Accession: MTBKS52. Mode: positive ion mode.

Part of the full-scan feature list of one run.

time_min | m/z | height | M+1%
17.37 | 619.451 | 3.2e1 | -
17.37 | 605.901 | 2.8e1 | -
17.37 | 647.630 | 2.7e1 | -
17.37 | 600.548 | 2.7e1 | -
17.37 | 539.542 | 2.5e1 | -
17.37 | 700.677 | 2.2e1 | -
17.37 | 572.516 | 1.9e1 | -
17.37 | 406.327 | 1.1e1 | -
17.37 | 970.731 | 1.0e1 | -
17.38 | 652.676 | 3.6e1 | -
17.38 | 688.683 | 3.3e1 | -
17.38 | 664.677 | 3.2e1 | -
17.38 | 666.681 | 2.9e1 | -
17.38 | 508.479 | 2.4e1 | -
17.39 | 633.612 | 3.2e1 | -
17.39 | 637.639 | 2.7e1 | -
17.39 | 520.485 | 2.6e1 | -
17.39 | 684.203 | 5.0e1 | -
17.39 | 638.660 | 4.2e1 | -
17.39 | 419.311 | 3.5e1 | -
17.39 | 522.507 | 3.4e1 | -
17.39 | 1021.642 | 3.3e1 | -
17.39 | 686.216 | 3.0e1 | -
17.39 | 506.468 | 2.4e1 | -
17.39 | 699.216 | 2.4e1 | -
17.39 | 427.307 | 1.6e1 | -
17.39 | 528.557 | 1.5e1 | -
17.39 | 838.841 | 1.4e1 | -
17.40 | 588.553 | 3.8e1 | -
17.40 | 621.614 | 3.6e1 | -
17.40 | 628.577 | 3.0e1 | -
17.40 | 689.158 | 1.9e1 | -
17.41 | 698.220 | 4.2e1 | 56
17.41 | 577.558 | 3.2e1 | -
17.41 | 566.886 | 3.1e1 | -
17.41 | 553.546 | 3.0e1 | -
17.41 | 670.634 | 2.7e1 | -
17.41 | 546.498 | 2.6e1 | -
17.41 | 605.893 | 2.1e1 | -
17.41 | 556.484 | 1.9e1 | -
17.41 | 532.487 | 1.8e1 | -
17.41 | 1221.743 | 1.5e1 | -
17.42 | 593.576 | 4.4e1 | -
17.42 | 623.437 | 4.1e1 | -
17.42 | 674.659 | 3.1e1 | -
17.42 | 686.198 | 2.3e1 | -
17.42 | 722.769 | 1.8e1 | -
17.42 | 523.502 | 1.7e1 | -
17.42 | 359.240 | 1.7e1 | -
17.42 | 573.522 | 1.3e1 | -
17.43 | 524.520 | 4.4e1 | -
17.43 | 602.568 | 4.2e1 | 58
17.43 | 455.311 | 3.9e1 | -
17.43 | 598.634 | 1.7e1 | -
17.43 | 644.915 | 1.4e1 | -
17.44 | 534.509 | 3.7e1 | -
17.44 | 512.510 | 2.7e1 | -
17.44 | 498.507 | 2.3e1 | -
17.44 | 718.724 | 2.3e1 | -
17.44 | 589.551 | 2.2e1 | -
17.44 | 802.802 | 1.8e1 | -
17.44 | 420.320 | 1.6e1 | -
17.44 | 466.435 | 1.6e1 | -
17.45 | 469.929 | 4.9e1 | -
17.45 | 574.530 | 3.4e1 | -
17.45 | 304.976 | 3.2e1 | -
17.45 | 672.645 | 3.0e1 | -
17.45 | 642.603 | 2.6e1 | -
17.45 | 643.592 | 1.9e1 | -
17.45 | 527.537 | 1.5e1 | -
17.45 | 569.843 | 1.4e1 | -
17.45 | 667.699 | 1.0e1 | -
17.45 | 684.637 | 2.9e1 | -
17.45 | 686.655 | 2.8e1 | -
17.45 | 680.707 | 2.6e1 | -
17.45 | 691.707 | 2.5e1 | -
17.45 | 685.454 | 2.1e1 | -
17.45 | 629.589 | 1.5e1 | -
17.45 | 301.154 | 1.2e1 | -
17.46 | 614.560 | 3.1e1 | -
17.46 | 670.616 | 2.9e1 | -
17.46 | 217.112 | 2.4e1 | -
17.46 | 645.612 | 2.1e1 | -
17.46 | 572.508 | 1.9e1 | -
17.47 | 550.532 | 5.2e1 | -
17.47 | 554.561 | 4.5e1 | -
17.47 | 660.649 | 4.2e1 | -
17.47 | 526.538 | 3.5e1 | -
17.47 | 595.594 | 3.4e1 | -
17.47 | 605.907 | 2.7e1 | -
17.47 | 518.465 | 1.9e1 | -
17.47 | 716.729 | 1.7e1 | -
17.48 | 562.538 | 4.9e1 | -
17.48 | 635.628 | 3.7e1 | -
17.48 | 496.482 | 2.9e1 | -
17.48 | 702.685 | 2.6e1 | -
17.48 | 666.672 | 2.5e1 | -
17.48 | 673.893 | 2.5e1 | -
17.48 | 714.701 | 1.9e1 | -
17.48 | 365.889 | 1.8e1 | -
17.48 | 495.474 | 1.7e1 | -
17.48 | 870.785 | 1.6e1 | -
17.48 | 518.479 | 1.4e1 | -
17.48 | 173.080 | 1.3e1 | -
17.49 | 536.511 | 3.8e1 | -
17.49 | 704.703 | 2.6e1 | -
17.49 | 512.521 | 2.4e1 | -
17.49 | 556.582 | 2.1e1 | -
17.49 | 681.714 | 1.5e1 | -
17.50 | 678.693 | 3.5e1 | -
17.50 | 704.694 | 2.7e1 | -
17.50 | 555.567 | 2.2e1 | -
17.50 | 664.669 | 4.4e1 | -
17.50 | 229.146 | 4.1e1 | -
17.50 | 684.626 | 2.3e1 | -
17.50 | 359.237 | 1.8e1 | -
17.50 | 112.089 | 1.8e1 | -
17.50 | 533.479 | 1.7e1 | -
17.50 | 494.478 | 1.5e1 | -
17.50 | 464.415 | 1.1e1 | -
17.51 | 469.922 | 4.2e1 | -
17.51 | 588.548 | 3.7e1 | -
17.51 | 673.885 | 2.3e1 | -
17.51 | 326.880 | 2.1e1 | -
17.51 | 741.884 | 1.7e1 | -
17.51 | 141.961 | 1.4e1 | -
17.52 | 552.549 | 5.1e1 | -
17.52 | 621.625 | 3.4e1 | -
17.52 | 678.679 | 3.2e1 | -
17.52 | 591.572 | 2.8e1 | -
17.52 | 561.515 | 2.1e1 | -
17.52 | 1222.746 | 1.7e1 | -
17.52 | 629.567 | 1.4e1 | -
17.53 | 624.633 | 4.8e1 | -
17.53 | 498.899 | 3.7e1 | -
17.53 | 455.317 | 3.1e1 | -
17.53 | 656.606 | 2.6e1 | -
17.53 | 677.678 | 1.9e1 | -
17.53 | 720.705 | 1.8e1 | -
17.53 | 490.447 | 1.4e1 | -
17.53 | 236.982 | 1.4e1 | -
17.54 | 597.615 | 3.4e1 | -
17.54 | 526.527 | 3.3e1 | -
17.54 | 522.497 | 3.2e1 | 50
17.54 | 670.629 | 3.1e1 | -
17.54 | 534.506 | 3.0e1 | -
17.54 | 537.909 | 2.8e1 | -
17.54 | 686.662 | 2.7e1 | -
17.54 | 541.545 | 2.0e1 | -
17.54 | 421.327 | 1.8e1 | -
17.54 | 542.570 | 1.7e1 | -
17.55 | 660.637 | 4.4e1 | -
17.55 | 562.530 | 4.3e1 | -
17.55 | 581.594 | 3.0e1 | -
17.55 | 547.506 | 1.9e1 | -
17.55 | 691.682 | 1.8e1 | -
17.55 | 706.729 | 1.8e1 | -
17.55 | 511.503 | 1.6e1 | -
17.56 | 593.585 | 3.8e1 | -
17.56 | 666.689 | 3.3e1 | -
17.56 | 560.523 | 2.9e1 | -
17.56 | 567.568 | 2.8e1 | -
17.56 | 663.659 | 2.7e1 | -
17.56 | 217.106 | 2.6e1 | -
17.56 | 675.655 | 1.9e1 | -
17.56 | 689.693 | 1.7e1 | -
17.56 | 701.683 | 1.2e1 | -
17.56 | 522.505 | 3.0e1 | -
17.56 | 611.629 | 2.9e1 | -
17.56 | 823.537 | 2.8e1 | -
17.56 | 623.631 | 2.6e1 | -
17.56 | 563.532 | 2.6e1 | -
17.56 | 603.565 | 1.8e1 | -
17.56 | 744.755 | 1.6e1 | -
17.56 | 471.326 | 1.5e1 | -
17.56 | 722.423 | 1.2e1 | -
17.57 | 646.624 | 5.2e1 | -
17.57 | 616.582 | 3.8e1 | 61
17.57 | 510.502 | 2.9e1 | -
17.57 | 614.578 | 2.3e1 | -
17.57 | 551.536 | 2.3e1 | -
17.57 | 471.334 | 2.1e1 | -
17.58 | 650.659 | 5.0e1 | -
17.58 | 182.193 | 3.7e1 | -
17.58 | 229.141 | 3.6e1 | -
17.58 | 605.903 | 2.9e1 | -
17.58 | 577.550 | 2.5e1 | -
17.58 | 421.331 | 2.1e1 | -
17.59 | 413.273 | 4.4e1 | -
17.59 | 536.522 | 4.1e1 | -
17.59 | 638.646 | 3.9e1 | -
17.59 | 609.618 | 3.6e1 | -
17.59 | 102.128 | 3.5e1 | -
17.59 | 506.463 | 2.0e1 | -
17.59 | 766.728 | 1.6e1 | -
17.59 | 130.159 | 1.0e1 | -
17.60 | 186.150 | 3.2e1 | -
17.60 | 427.295 | 2.3e1 | -
17.60 | 773.807 | 2.2e1 | -
17.60 | 692.728 | 2.0e1 | -
17.60 | 112.085 | 1.7e1 | -
17.60 | 834.709 | 1.5e1 | -
17.61 | 105.953 | 4.3e1 | -
17.61 | 462.852 | 1.8e1 | -
17.61 | 197.981 | 1.7e1 | -
17.61 | 665.679 | 1.5e1 | -
17.61 | 129.989 | 4.9e1 | -
17.61 | 273.170 | 3.8e1 | -
17.61 | 642.588 | 2.9e1 | -
17.61 | 565.551 | 2.7e1 | -
17.61 | 614.551 | 2.4e1 | -
17.61 | 541.557 | 1.4e1 | -
17.62 | 688.663 | 3.5e1 | -
17.62 | 1038.701 | 2.0e1 | -
17.62 | 639.654 | 1.6e1 | -
17.62 | 948.813 | 1.5e1 | -
17.62 | 1242.649 | 1.3e1 | -
17.63 | 326.877 | 2.6e1 | -
17.63 | 607.615 | 2.6e1 | -
17.63 | 667.829 | 2.1e1 | -
17.63 | 508.940 | 1.5e1 | -
17.63 | 515.386 | 1.4e1 | -
17.64 | 1222.748 | 3.6e1 | -
17.64 | 462.862 | 2.4e1 | -
17.64 | 621.623 | 2.4e1 | -
17.64 | 572.518 | 1.8e1 | -
17.65 | 666.807 | 4.5e1 | -
17.65 | 646.632 | 4.4e1 | -
17.65 | 623.636 | 2.9e1 | -
17.65 | 1353.732 | 2.3e1 | -
17.66 | 1022.664 | 4.6e1 | -
17.66 | 938.772 | 4.1e1 | 43
17.66 | 1217.801 | 3.4e1 | -
17.66 | 688.679 | 3.1e1 | -
17.66 | 977.792 | 2.9e1 | -
17.66 | 603.547 | 2.2e1 | -
17.66 | 855.818 | 1.7e1 | -
17.66 | 864.770 | 1.4e1 | -
17.66 | 1654.671 | 1.3e1 | -
17.67 | 1221.748 | 4.4e1 | -
17.67 | 1074.755 | 4.3e1 | -
17.67 | 674.668 | 3.2e1 | -
17.67 | 1008.780 | 2.4e1 | -
17.67 | 975.839 | 2.4e1 | -
17.67 | 546.494 | 2.3e1 | -
17.67 | 574.539 | 2.0e1 | -
17.67 | 304.979 | 1.6e1 | -
17.67 | 1385.674 | 1.5e1 | -
17.67 | 401.939 | 5.1e1 | -
17.67 | 101.069 | 3.3e1 | -
17.67 | 652.665 | 3.1e1 | -
17.67 | 1421.803 | 3.0e1 | -
17.67 | 294.941 | 2.2e1 | -
17.67 | 1181.735 | 1.7e1 | -
17.67 | 217.109 | 1.6e1 | -
17.67 | 584.610 | 1.5e1 | -
17.67 | 760.828 | 1.3e1 | -
17.68 | 1246.768 | 5.0e1 | -
17.68 | 938.758 | 4.9e1 | -
17.68 | 1081.805 | 4.6e1 | -
17.68 | 562.535 | 4.1e1 | -
17.68 | 610.626 | 4.0e1 | -
17.68 | 637.643 | 3.1e1 | -
17.68 | 702.687 | 2.6e1 | -
17.68 | 651.650 | 2.5e1 | -
17.68 | 1249.720 | 2.1e1 | -
17.68 | 508.476 | 1.9e1 | -
17.69 | 870.779 | 5.2e1 | -
17.69 | 1006.756 | 4.5e1 | 61
17.69 | 1314.766 | 4.2e1 | -
17.69 | 633.612 | 2.8e1 | -
17.69 | 560.507 | 2.7e1 | -
17.69 | 603.577 | 2.4e1 | -
17.69 | 653.677 | 2.0e1 | -
17.69 | 1113.769 | 2.0e1 | -
17.69 | 675.662 | 1.8e1 | -
17.69 | 567.888 | 1.7e1 | -
17.69 | 102.092 | 1.6e1 | -
17.69 | 1317.699 | 1.6e1 | -
17.70 | 607.603 | 3.1e1 | -
17.70 | 1210.721 | 3.1e1 | -
17.70 | 1285.775 | 3.0e1 | -
17.70 | 530.838 | 3.0e1 | -
17.70 | 595.594 | 2.9e1 | -
17.70 | 242.922 | 2.8e1 | -
17.70 | 526.539 | 2.8e1 | -
17.70 | 1075.760 | 1.8e1 | -
17.70 | 1220.736 | 1.5e1 | -
17.70 | 1247.741 | 1.3e1 | -
17.70 | 1589.675 | 1.2e1 | -
17.71 | 1314.748 | 4.8e1 | -
17.71 | 590.569 | 4.5e1 | 48
17.71 | 548.520 | 3.4e1 | -
17.71 | 1149.803 | 3.1e1 | -
17.71 | 841.805 | 2.4e1 | -
17.71 | 520.486 | 1.9e1 | -
17.72 | 628.580 | 2.6e1 | -
17.72 | 1346.685 | 2.3e1 | -
17.72 | 1045.752 | 2.3e1 | -
17.72 | 722.420 | 2.2e1 | -
17.72 | 576.542 | 4.4e1 | -
17.72 | 508.486 | 2.3e1 | -
17.72 | 1158.721 | 2.0e1 | -
17.72 | 650.858 | 1.9e1 | -
17.72 | 708.749 | 1.2e1 | -
17.73 | 734.794 | 4.7e1 | -
17.73 | 524.520 | 3.1e1 | -
17.73 | 534.502 | 3.0e1 | -
17.74 | 646.626 | 4.1e1 | 61
17.74 | 616.573 | 4.1e1 | -
17.74 | 638.661 | 3.3e1 | -
17.74 | 1081.817 | 3.2e1 | -
17.74 | 686.652 | 2.8e1 | -
17.74 | 597.606 | 2.6e1 | -
17.74 | 673.638 | 2.2e1 | -
17.75 | 562.529 | 3.7e1 | 54
17.75 | 554.561 | 3.6e1 | -
17.75 | 602.565 | 3.6e1 | -
17.75 | 670.633 | 2.1e1 | -
17.75 | 657.631 | 1.8e1 | -
17.75 | 494.469 | 1.6e1 | -
17.76 | 650.662 | 5.0e1 | -
17.76 | 1022.638 | 4.7e1 | -
17.76 | 568.582 | 4.6e1 | 39
17.76 | 623.624 | 3.7e1 | -
17.76 | 624.636 | 3.3e1 | -
17.76 | 975.811 | 2.1e1 | -
17.76 | 645.616 | 2.1e1 | -
17.76 | 549.510 | 1.9e1 | -
17.76 | 617.590 | 1.8e1 | -
17.76 | 902.736 | 1.6e1 | -
17.77 | 666.822 | 4.0e1 | -
17.77 | 649.646 | 3.6e1 | -
17.77 | 635.636 | 3.5e1 | -
17.77 | 536.516 | 3.5e1 | -
17.77 | 658.621 | 3.3e1 | -
17.77 | 609.610 | 3.2e1 | -
17.77 | 242.925 | 3.2e1 | -
17.77 | 556.572 | 2.4e1 | -
17.77 | 512.519 | 2.2e1 | -
17.77 | 656.605 | 2.1e1 | -
17.77 | 456.827 | 1.0e1 | -
17.78 | 664.672 | 4.4e1 | -
17.78 | 540.554 | 3.4e1 | -
17.78 | 215.125 | 2.8e1 | -
17.78 | 572.531 | 2.8e1 | -
17.78 | 525.514 | 1.6e1 | -
17.78 | 984.840 | 1.5e1 | -
17.78 | 227.956 | 1.3e1 | -
17.78 | 576.556 | 4.8e1 | -
17.78 | 550.529 | 4.7e1 | -
17.78 | 718.721 | 2.2e1 | -
17.81 | 663.666 | 3.4e1 | -
17.83 | 246.871 | 4.1e1 | -
17.83 | 283.911 | 4.9e1 | -
17.83 | 477.732 | 1.6e1 | -
17.84 | 137.966 | 5.0e1 | -
17.84 | 158.003 | 2.9e1 | -
17.85 | 125.966 | 4.1e1 | -
17.85 | 108.961 | 2.2e1 | -
17.85 | 195.995 | 2.1e1 | -
17.85 | 328.894 | 1.3e1 | -
17.86 | 460.735 | 1.8e1 | -
17.87 | 487.747 | 3.3e1 | -
17.87 | 736.512 | 1.4e1 | -
17.88 | 284.907 | 4.3e1 | -
17.88 | 446.727 | 3.3e1 | -
17.88 | 371.832 | 2.6e1 | -
17.88 | 139.471 | 1.8e1 | -
17.88 | 510.701 | 1.5e1 | -
17.88 | 384.747 | 1.2e1 | -
17.88 | 442.720 | 1.1e1 | -
17.88 | 255.915 | 2.9e1 | -
17.88 | 374.784 | 2.5e1 | -
17.88 | 225.894 | 1.7e1 | -
17.88 | 133.931 | 1.6e1 | -
17.88 | 608.638 | 1.3e1 | -
17.89 | 174.960 | 3.2e1 | -
17.89 | 342.807 | 2.9e1 | -
17.89 | 490.804 | 1.5e1 | -
17.89 | 211.892 | 1.3e1 | -
17.90 | 520.724 | 2.8e1 | -
17.90 | 434.716 | 2.5e1 | -
17.91 | 129.958 | 2.1e1 | -
17.92 | 126.967 | 4.1e1 | -
17.92 | 183.978 | 3.1e1 | -
17.92 | 127.970 | 2.3e1 | -
17.92 | 291.864 | 2.0e1 | -
17.92 | 492.698 | 1.2e1 | -
17.92 | 148.471 | 1.0e1 | -
17.93 | 275.890 | 4.9e1 | -
17.93 | 453.780 | 4.8e1 | -
17.93 | 408.786 | 3.9e1 | -
17.93 | 246.862 | 2.8e1 | -
17.93 | 301.892 | 2.8e1 | -
17.93 | 494.810 | 2.2e1 | -
17.93 | 151.956 | 1.2e1 | -
17.94 | 156.969 | 4.6e1 | -
17.94 | 122.966 | 1.1e1 | -
17.94 | 138.999 | 2.4e1 | -
